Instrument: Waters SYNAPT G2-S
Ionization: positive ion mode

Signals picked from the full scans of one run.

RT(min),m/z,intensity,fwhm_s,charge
5.98,130.086,1.7e2,9,-
5.98,352.215,1.7e2,8,-
5.98,144.927,1.5e2,10,-
6.00,335.342,1.9e2,4,-
6.00,281.089,1.7e2,17,-
6.00,180.104,1.5e2,11,-
6.02,194.118,4.6e2,27,-
6.02,710.207,4.5e2,26,-
6.02,156.067,3.4e2,9,-
6.02,359.240,2.2e2,21,-
6.02,758.205,2.1e2,10,-
6.02,129.140,1.6e2,6,-
6.02,125.107,1.5e2,15,-
6.02,160.901,1.5e2,32,-
6.03,835.237,2.9e2,27,-
6.03,145.027,1.6e2,18,-
6.05,752.225,2.1e2,15,-
6.07,759.230,2.7e2,10,-
6.07,187.126,2.3e2,14,-
6.08,143.019,2.8e2,15,-
6.10,694.180,2.1e2,6,-
6.10,401.119,2.0e2,13,-
6.12,169.134,3.6e2,11,-
6.12,294.172,2.1e2,16,-
6.12,146.092,1.8e2,10,-
6.14,236.149,3.5e2,26,-
6.14,254.101,2.2e2,22,-
6.14,225.144,1.6e2,8,-
6.15,761.223,3.0e2,17,-
6.15,241.271,2.9e2,17,-
6.15,299.109,2.4e2,31,-
6.15,429.239,1.8e2,15,-
6.15,256.962,1.7e2,11,-
6.15,363.165,1.4e2,13,-
6.17,326.379,3.4e2,7,-
6.17,760.208,3.0e2,10,-
6.17,515.543,2.9e2,10,-
6.17,165.113,2.7e2,19,-
6.17,833.254,2.5e2,10,-
6.17,189.113,1.8e2,19,-
